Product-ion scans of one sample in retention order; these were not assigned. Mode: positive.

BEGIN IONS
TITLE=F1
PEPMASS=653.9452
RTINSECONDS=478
651.3915 593
627.9240 457
627.4245 453
593.3481 575
535.3107 560
477.2687 410
419.2247 605
389.2539 476
361.1896 579
255.1611 346
233.1794 338
175.1369 999
157.1261 344
147.0697 393
117.0975 731
115.0787 325
103.0445 463
87.0498 562
END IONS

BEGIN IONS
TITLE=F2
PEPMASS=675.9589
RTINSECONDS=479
672.9479 169
672.4561 645
649.9312 228
649.4319 177
637.3755 381
579.3364 470
521.2968 330
463.2490 276
447.2952 188
405.2148 363
347.1750 183
233.1798 255
175.1382 519
157.1075 303
117.0960 999
115.0810 232
103.0454 318
99.0850 277
END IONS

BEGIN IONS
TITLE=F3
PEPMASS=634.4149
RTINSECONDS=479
634.4117 999
631.4016 14
605.4052 22
598.4059 16
549.3266 13
491.2860 14
433.2439 15
375.2007 16
313.2033 17
233.1793 17
186.1270 14
175.1363 29
157.1273 21
131.0746 18
117.0961 50
103.0450 26
99.0862 20
87.0490 18
END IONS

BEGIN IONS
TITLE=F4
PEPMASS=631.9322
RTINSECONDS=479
628.4196 254
605.9093 389
605.4075 399
549.3315 313
491.2879 284
389.2552 229
375.1961 245
353.2375 194
331.2118 211
313.2006 206
175.1358 616
157.1284 319
157.1067 264
117.0961 999
115.0790 267
103.0437 168
99.0867 302
87.0501 249
END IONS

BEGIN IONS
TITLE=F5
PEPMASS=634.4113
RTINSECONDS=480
634.4105 999
631.4224 10
607.3677 14
605.9106 32
605.4092 21
549.3198 18
491.2795 26
447.2939 10
433.2458 15
389.2515 10
375.1990 24
313.1974 11
233.1781 16
175.1386 22
157.1078 17
117.0954 41
108.0910 14
103.0442 27
END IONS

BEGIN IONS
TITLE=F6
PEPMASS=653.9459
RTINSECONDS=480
651.3941 389
650.4365 620
627.4250 404
593.3497 445
535.3073 382
477.2697 239
447.2983 337
419.2227 663
389.2550 319
361.1869 586
313.2014 280
233.1777 316
186.1265 389
175.1345 398
157.1249 251
117.0961 999
115.0802 341
87.0497 309
END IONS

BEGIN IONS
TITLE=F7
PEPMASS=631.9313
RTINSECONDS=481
629.4194 317
628.4219 292
607.3730 333
605.9147 497
549.3263 449
491.2821 331
447.2888 445
433.2435 442
376.2049 338
313.2000 271
233.1747 308
186.1298 358
175.1390 878
157.1254 474
157.1069 445
117.0969 999
115.0803 274
103.0441 563
END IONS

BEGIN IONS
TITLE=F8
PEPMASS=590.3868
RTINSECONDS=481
590.3842 999
587.3714 31
555.8778 50
555.3814 86
554.8759 260
554.3708 447
505.3363 31
411.3631 37
389.2569 40
331.2130 29
277.2180 38
193.1185 27
131.0766 83
117.0957 74
END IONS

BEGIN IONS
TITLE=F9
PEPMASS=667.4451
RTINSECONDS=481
665.4183 353
664.9076 831
664.4127 793
663.9291 263
634.9072 253
634.4129 293
623.3964 209
521.3027 236
463.2484 358
405.2120 266
233.1813 372
175.1350 415
131.0788 272
117.0955 999
103.0444 347
99.0852 282
END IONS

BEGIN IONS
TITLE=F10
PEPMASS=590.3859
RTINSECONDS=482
590.3864 999
587.4243 34
563.3739 37
555.8857 33
555.3785 97
554.8753 288
554.3738 318
533.3565 49
447.2968 60
411.3588 49
389.2442 33
313.1990 37
277.2179 30
175.1369 47
131.0757 106
117.0949 73
103.0811 35
END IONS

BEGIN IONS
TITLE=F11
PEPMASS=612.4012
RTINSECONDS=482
612.3961 999
583.8851 36
583.3956 37
576.8878 26
447.2619 33
313.2013 25
175.1395 49
131.0763 31
117.0968 70
99.0860 23
87.0499 22
END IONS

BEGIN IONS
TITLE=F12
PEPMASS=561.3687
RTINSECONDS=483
561.3633 999
559.3820 712
526.3621 109
525.8569 302
525.3517 569
331.2120 56
175.1366 61
131.0751 61
117.0969 94
END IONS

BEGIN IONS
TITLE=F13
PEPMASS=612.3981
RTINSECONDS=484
612.3992 999
583.8959 23
583.3882 36
583.3466 15
563.3402 14
505.3005 21
447.3014 18
447.2539 35
389.2542 14
389.2183 25
313.2030 28
279.2383 33
175.1363 29
149.1384 14
131.0772 16
117.0969 51
115.0786 23
99.0864 18
END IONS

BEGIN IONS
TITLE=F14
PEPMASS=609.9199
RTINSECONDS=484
607.0543 686
606.9152 452
606.4175 558
583.9097 415
583.3975 724
505.2975 513
447.2896 305
389.2224 486
279.2331 449
233.1831 528
175.1365 434
121.1047 347
117.0965 999
117.0582 543
END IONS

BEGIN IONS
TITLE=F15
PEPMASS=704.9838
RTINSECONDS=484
703.4343 232
701.9551 412
701.4496 999
671.9617 225
671.4481 334
193.1202 180
186.1287 204
133.0908 199
131.0737 717
117.0961 294
END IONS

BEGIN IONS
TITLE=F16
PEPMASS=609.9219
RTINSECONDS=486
607.4384 436
607.0591 259
606.4069 505
583.8942 331
583.3972 999
563.3430 415
505.3081 427
448.2664 385
447.2850 475
447.2571 439
389.2149 472
331.1784 352
326.2190 572
325.2119 463
233.1781 307
175.1373 304
117.0963 632
117.0593 292
END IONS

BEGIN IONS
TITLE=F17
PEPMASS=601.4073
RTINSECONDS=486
599.4269 52
597.8734 18
563.3192 25
505.3005 33
447.2921 23
447.2530 19
389.2183 17
371.2068 17
355.2147 70
339.2058 20
338.2119 164
337.2083 999
325.2137 257
320.2020 59
319.1984 404
117.0969 29
117.0607 26
89.0658 17
END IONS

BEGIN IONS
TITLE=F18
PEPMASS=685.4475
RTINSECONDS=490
685.4460 999
656.4434 22
651.3994 17
593.3486 15
535.3090 34
477.2704 31
447.2963 15
419.2308 18
389.2563 18
361.1855 22
331.2119 14
233.1789 24
175.1378 33
157.1270 14
117.0966 47
103.0443 25
99.0859 15
87.0496 13
END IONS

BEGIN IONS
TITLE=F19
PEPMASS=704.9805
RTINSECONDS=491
701.9704 415
701.4694 999
695.4222 296
678.9647 384
678.4511 269
637.3832 337
579.3393 316
521.2991 539
313.1996 290
291.2189 354
233.1767 575
175.1382 905
163.1026 265
157.1079 628
147.0687 327
117.0971 839
115.0798 431
103.0456 645
END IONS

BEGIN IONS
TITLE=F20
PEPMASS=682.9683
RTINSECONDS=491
679.4642 273
651.3904 378
593.3461 262
535.3035 231
477.2678 247
419.2255 304
361.1847 301
313.2031 228
233.1789 360
186.1266 230
175.1374 809
157.1271 361
157.1091 232
117.0958 999
115.0798 216
103.0437 229
99.0870 282
87.0509 240
END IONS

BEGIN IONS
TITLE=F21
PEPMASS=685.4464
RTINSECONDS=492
685.4451 999
651.3871 20
593.3464 20
535.3124 19
505.3336 15
477.2661 22
447.2905 16
419.2250 19
389.2551 14
361.1844 19
331.2119 15
313.2015 13
233.1785 23
186.1295 14
175.1377 40
157.1083 21
117.0960 53
103.0442 22
END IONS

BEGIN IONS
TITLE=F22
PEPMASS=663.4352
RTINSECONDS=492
663.4331 999
634.4228 17
607.3705 18
549.3279 15
491.2815 17
447.2997 11
433.2433 22
389.2545 23
375.2012 17
371.2436 14
313.2020 12
233.1811 18
186.1269 13
175.1386 20
161.0845 13
157.1266 14
117.0966 29
99.0856 18
END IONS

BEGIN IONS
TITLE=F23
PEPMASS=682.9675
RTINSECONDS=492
679.9548 478
679.4634 948
656.9485 382
656.4495 422
651.3891 404
535.3080 339
477.2683 347
447.2938 385
419.2282 280
389.2543 283
331.2098 288
233.1805 708
205.1080 271
186.1275 390
175.1382 728
117.0952 999
103.0430 460
99.0852 374
END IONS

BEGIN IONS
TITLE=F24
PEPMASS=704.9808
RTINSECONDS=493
702.4719 150
701.9756 474
701.4708 999
700.9774 154
678.4631 134
579.3432 196
521.2882 209
447.3001 169
423.3305 136
405.2092 130
389.2585 122
233.1761 284
186.1282 154
177.1205 123
175.1373 375
157.1092 126
117.0967 314
87.0502 144
END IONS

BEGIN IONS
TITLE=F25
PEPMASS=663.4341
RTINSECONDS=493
663.4314 999
634.4316 29
607.3712 19
549.3224 20
505.3336 16
491.2857 16
447.2920 15
433.2439 14
389.2487 24
375.1976 18
331.2118 14
233.1780 21
186.1276 14
175.1355 38
157.1057 25
117.0963 50
103.0441 25
99.0861 16
END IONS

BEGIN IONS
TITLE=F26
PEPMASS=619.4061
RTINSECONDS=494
619.4050 999
616.7271 45
584.8952 53
584.4003 116
583.8992 240
583.3969 437
558.0167 55
540.0045 62
461.2755 51
403.2448 52
389.2497 57
255.1612 45
133.0870 46
131.0758 106
END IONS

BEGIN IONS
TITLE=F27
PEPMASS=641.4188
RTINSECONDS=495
641.4183 999
621.3759 19
612.9220 31
605.4055 20
582.0480 23
563.3409 41
505.3276 23
505.2975 19
447.2957 20
447.2599 21
389.2123 33
233.1773 34
175.1384 34
157.1281 26
117.0952 42
99.0845 19
87.0491 26
END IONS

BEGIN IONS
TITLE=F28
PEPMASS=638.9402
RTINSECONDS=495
637.3827 349
621.3870 512
612.4170 578
603.4091 309
563.3367 349
505.3011 498
447.2607 396
389.2122 421
331.2123 603
331.1779 330
255.1591 320
233.1831 581
175.1378 984
117.0969 999
117.0611 389
115.0814 352
108.0925 345
99.0892 341
END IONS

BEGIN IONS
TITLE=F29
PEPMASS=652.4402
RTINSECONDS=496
650.7394 259
650.4041 270
650.0775 322
649.4095 781
596.3979 337
493.2989 232
361.2211 261
233.1795 290
117.0968 999
115.0796 256
103.0468 380
99.0884 221
END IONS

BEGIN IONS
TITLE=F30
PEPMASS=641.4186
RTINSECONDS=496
641.4187 999
621.3866 31
613.4160 15
612.9152 42
612.4122 60
563.3394 25
505.2986 22
447.2620 20
445.2779 14
389.2250 28
331.2175 19
255.1590 14
233.1786 24
175.1373 30
157.1270 15
131.0743 15
117.0969 65
115.0803 19
END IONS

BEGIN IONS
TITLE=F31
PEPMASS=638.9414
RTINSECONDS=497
635.7341 298
635.4189 503
621.3868 460
612.9135 837
612.4214 999
564.3471 270
563.3433 252
505.3065 385
447.2565 832
429.2733 234
389.2585 326
331.1756 319
233.1801 578
186.1266 272
175.1364 644
157.1120 396
117.0960 683
117.0599 326
END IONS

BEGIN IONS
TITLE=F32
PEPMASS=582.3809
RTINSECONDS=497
582.3837 999
580.0423 54
505.3354 58
461.2762 57
447.2975 84
403.2311 58
389.2523 171
331.2089 57
313.2043 101
184.8920 54
175.1373 63
157.1252 54
117.0956 164
END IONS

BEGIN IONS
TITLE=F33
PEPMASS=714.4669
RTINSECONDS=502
714.4658 999
710.4367 19
709.4352 28
651.3979 21
593.3514 20
535.3137 23
505.3372 18
447.2937 28
419.2310 21
389.2515 25
361.1879 28
313.2008 18
233.1780 21
186.1296 24
175.1367 45
157.1081 18
117.0963 48
103.0446 28
END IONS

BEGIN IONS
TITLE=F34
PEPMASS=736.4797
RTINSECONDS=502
736.4802 999
695.4196 36
637.3801 22
563.3818 22
521.2952 26
447.2917 30
389.2515 26
371.2485 17
347.1702 24
331.2131 18
233.1791 24
186.1268 27
175.1374 66
157.1091 36
117.0961 43
115.0813 17
103.0444 25
87.0505 20
END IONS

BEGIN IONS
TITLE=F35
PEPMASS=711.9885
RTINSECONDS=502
709.4440 349
651.3959 312
593.3474 376
535.3118 269
477.2699 244
447.2926 289
419.2257 246
389.2534 405
361.1860 254
331.2112 307
313.2028 257
233.1766 512
186.1285 297
175.1376 714
157.1257 265
157.1083 289
117.0959 999
99.0866 225
END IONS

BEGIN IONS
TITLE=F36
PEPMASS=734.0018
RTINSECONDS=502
731.0020 339
730.4909 537
729.9882 158
695.4178 217
637.3810 280
505.3343 147
463.2567 177
447.2963 341
389.2560 369
347.1697 149
233.1791 280
186.1282 161
175.1396 455
157.1083 352
117.0958 999
115.0807 183
103.0425 166
99.0853 144
END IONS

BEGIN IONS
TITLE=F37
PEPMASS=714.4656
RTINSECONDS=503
714.4662 999
709.4346 21
651.3946 27
593.3559 27
535.3086 26
477.2691 24
447.2911 22
419.2274 23
389.2554 28
361.1877 23
331.2108 27
313.2053 17
233.1798 25
175.1375 47
157.1086 17
117.0961 51
103.0432 36
87.0492 18
END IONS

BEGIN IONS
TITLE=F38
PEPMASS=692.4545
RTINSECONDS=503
692.4520 999
665.4120 25
607.3647 25
549.3209 19
505.3396 12
491.2892 21
447.2968 15
433.2401 15
389.2534 16
375.2038 20
331.2102 15
233.1767 22
175.1368 27
157.1087 22
117.0959 40
103.0449 12
99.0852 17
87.0505 19
END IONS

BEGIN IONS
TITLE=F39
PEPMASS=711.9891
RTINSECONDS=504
709.4410 443
709.1224 310
708.9766 181
708.7898 298
708.4722 326
651.3934 285
593.3472 281
535.3082 201
477.2678 177
447.2920 189
389.2551 277
371.2451 187
233.1787 339
175.1394 524
117.0970 999
115.0809 308
103.0436 397
99.0864 231
END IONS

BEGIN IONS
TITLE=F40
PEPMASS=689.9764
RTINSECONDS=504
630.0713 246
607.3672 403
505.3410 284
491.2838 308
433.2403 359
389.2543 472
375.2022 321
313.2031 287
233.1748 360
175.1371 999
161.0851 239
157.1265 478
157.1102 425
117.0962 858
115.0785 317
103.0439 472
99.0856 290
87.0493 239
END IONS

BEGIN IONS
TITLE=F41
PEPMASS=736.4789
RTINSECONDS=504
736.4813 999
695.4161 39
679.4582 33
521.2961 26
505.3281 31
496.3318 28
447.2953 71
438.2866 35
389.2524 54
371.2351 26
233.1803 49
186.1278 60
175.1376 94
157.1276 37
157.1069 30
117.0955 119
115.0822 50
103.0445 35
END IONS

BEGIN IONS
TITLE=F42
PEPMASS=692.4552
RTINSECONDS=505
692.4529 999
689.4463 18
665.4091 28
663.9533 21
549.3290 19
505.3329 16
491.2856 25
447.2988 28
433.2480 21
389.2544 28
375.1989 22
313.2047 21
233.1805 20
186.1302 21
175.1376 52
157.1274 16
157.1073 19
117.0969 61
END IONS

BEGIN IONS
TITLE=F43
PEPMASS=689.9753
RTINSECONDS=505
686.9852 192
686.4706 376
665.4091 356
663.4585 350
549.3237 280
505.3265 230
491.2846 379
447.2977 267
433.2469 319
375.2026 233
331.2145 188
313.2025 205
255.1630 186
175.1377 482
157.1107 288
117.0971 999
108.0894 230
99.0864 191
END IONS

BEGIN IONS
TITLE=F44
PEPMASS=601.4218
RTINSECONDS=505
598.7053 244
597.3494 517
571.3649 314
564.3849 290
505.3410 344
448.2963 308
447.2936 790
389.2545 691
371.2407 283
331.2116 445
313.2007 253
233.1785 303
177.1181 401
175.1369 412
133.0905 471
117.0959 999
115.0779 412
89.0650 414
END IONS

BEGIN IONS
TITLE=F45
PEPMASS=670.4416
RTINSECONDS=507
670.4395 999
641.9257 19
641.4255 19
622.4047 16
621.3862 26
563.3502 31
505.3398 17
505.2983 20
447.2926 24
447.2588 39
389.2522 31
389.2167 25
313.2059 21
233.1787 19
175.1384 49
117.0968 51
117.0605 23
99.0855 27
END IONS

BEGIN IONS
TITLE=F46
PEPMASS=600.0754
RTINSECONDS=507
597.3486 277
542.8271 271
539.3064 417
505.3370 501
484.2988 311
447.2926 678
389.2531 862
331.2132 306
313.2020 459
255.1642 327
233.1803 266
177.1190 311
175.1381 554
133.0896 556
117.0948 999
115.0820 417
99.0861 369
81.0375 285
END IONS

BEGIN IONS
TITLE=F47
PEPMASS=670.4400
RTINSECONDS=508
670.4404 999
641.9373 37
641.4345 35
621.3839 17
563.3414 32
505.3019 38
447.2723 34
389.2440 26
389.2151 23
313.2018 24
233.1789 18
186.1233 15
175.1382 40
157.1258 20
117.0962 60
117.0601 20
108.0887 15
99.0873 14
END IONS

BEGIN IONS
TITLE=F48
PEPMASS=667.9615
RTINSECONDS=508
666.0971 216
665.7715 331
665.4290 587
665.1006 999
664.7673 872
664.4487 169
641.9362 224
641.4330 283
621.3807 176
505.3355 171
505.3013 181
447.2965 207
447.2635 194
233.1814 188
175.1374 312
157.1261 196
117.0953 267
99.0846 174
END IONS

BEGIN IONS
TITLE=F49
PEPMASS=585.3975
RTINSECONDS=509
583.3932 634
563.3771 459
553.3237 408
549.3378 302
505.3341 413
495.2814 519
462.2859 401
447.2944 987
437.2331 447
390.2622 332
389.2573 471
371.2371 353
313.2010 709
233.1789 447
175.1381 486
133.0895 721
117.0962 999
81.0363 559
END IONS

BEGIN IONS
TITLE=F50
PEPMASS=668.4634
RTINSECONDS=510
666.1060 143
665.7656 210
665.4357 999
665.0990 923
664.7629 451
641.9437 152
641.4380 347
563.3414 168
505.3045 259
447.2671 265
389.2536 242
389.2212 270
331.2130 242
233.1800 214
175.1385 210
157.1261 201
117.0965 511
99.0846 155
END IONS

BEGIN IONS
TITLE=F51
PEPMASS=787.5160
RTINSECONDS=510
787.5149 999
739.4450 30
681.4037 33
623.3657 30
565.3226 33
505.3384 29
447.2970 39
389.2507 36
331.2138 27
233.1784 48
186.1318 41
175.1372 78
158.0796 23
157.1258 29
157.1112 26
117.0966 73
108.0903 21
99.0850 20
END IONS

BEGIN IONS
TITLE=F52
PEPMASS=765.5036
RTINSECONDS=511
765.4998 999
753.4617 34
695.4218 35
637.3795 28
579.3368 29
521.2967 25
505.3375 27
447.2950 34
405.2079 29
389.2531 54
331.2104 25
313.2003 28
233.1772 23
186.1291 46
175.1358 48
157.1240 33
157.1088 48
117.0958 92
END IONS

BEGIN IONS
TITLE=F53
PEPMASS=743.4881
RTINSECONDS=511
743.4873 999
709.4345 32
679.4656 22
651.3838 34
563.3762 30
505.3363 26
447.2956 33
419.2308 25
389.2575 28
361.1852 30
331.2101 27
233.1783 39
186.1286 26
175.1374 84
157.1243 39
157.1102 34
117.0956 103
99.0865 29
END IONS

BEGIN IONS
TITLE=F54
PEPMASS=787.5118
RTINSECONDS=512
787.5134 999
739.4494 34
681.4178 27
447.2924 54
389.2531 53
255.1615 23
233.1778 62
215.1468 26
186.1273 53
175.1378 63
158.0782 35
157.1257 32
157.1088 34
117.0960 94
115.0809 32
103.0435 26
99.0863 39
87.0501 27
END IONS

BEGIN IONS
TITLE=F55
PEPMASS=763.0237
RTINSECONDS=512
759.5106 365
753.4626 454
695.4192 292
637.3707 257
505.3358 311
447.2912 339
389.2553 289
291.2179 248
233.1788 347
186.1285 322
175.1371 793
165.0876 302
157.1286 290
157.1071 292
117.0963 999
103.0445 386
99.0860 348
87.0495 301
END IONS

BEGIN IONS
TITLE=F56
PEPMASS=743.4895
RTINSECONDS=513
743.4863 999
709.4370 28
651.3901 34
621.4211 22
563.3734 26
535.3073 21
505.3342 24
447.2947 32
419.2272 31
389.2547 32
313.2000 23
233.1780 26
186.1279 24
175.1364 56
157.1084 26
117.0959 76
115.0806 27
99.0860 27
END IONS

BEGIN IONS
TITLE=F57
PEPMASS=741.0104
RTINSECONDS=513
737.4934 265
709.4370 356
679.4571 289
651.3948 268
593.3488 293
563.3770 280
505.3328 472
447.2929 380
419.2268 325
389.2516 579
313.2011 262
233.1776 343
186.1289 297
175.1371 709
157.1264 309
117.0959 999
115.0795 315
99.0869 269
END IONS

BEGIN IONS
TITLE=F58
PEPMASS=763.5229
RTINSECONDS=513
760.0164 204
753.4618 217
695.4205 289
637.3705 314
579.3321 239
521.2955 211
463.2491 319
447.2901 272
405.2118 229
389.2533 280
233.1802 342
186.1285 284
175.1372 863
157.1235 209
157.1084 263
117.0959 999
115.0801 233
99.0849 310
END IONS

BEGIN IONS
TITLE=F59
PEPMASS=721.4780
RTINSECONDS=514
721.4733 999
665.4000 27
607.3718 24
549.3219 25
505.3390 21
491.2849 33
447.2964 35
433.2474 24
389.2508 24
375.2005 34
313.2013 24
233.1767 29
175.1352 43
157.1076 31
117.0951 82
115.0808 25
103.0446 38
99.0859 29
END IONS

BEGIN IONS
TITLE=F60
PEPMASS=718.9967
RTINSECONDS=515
665.4075 474
505.3400 311
491.2863 393
447.2906 330
389.2547 410
375.1985 325
291.2157 326
233.1780 534
186.1279 265
175.1367 999
161.0841 416
157.1275 351
157.1072 471
117.0959 944
108.0910 354
103.0448 474
99.0861 380
87.0494 525
END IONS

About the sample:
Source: Mus musculus
Instrument: impact
Preparation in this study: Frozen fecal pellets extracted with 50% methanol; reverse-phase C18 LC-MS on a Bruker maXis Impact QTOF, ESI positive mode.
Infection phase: post
Time: day 3 post-infection
Treatment: uninfected control
Latitude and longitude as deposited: 32.84 N, 117.26 W
Health: healthy
Method: LC-MS C18 positive ESI, maXis Impact
Extract: 50% methanol
Material: feces
Repository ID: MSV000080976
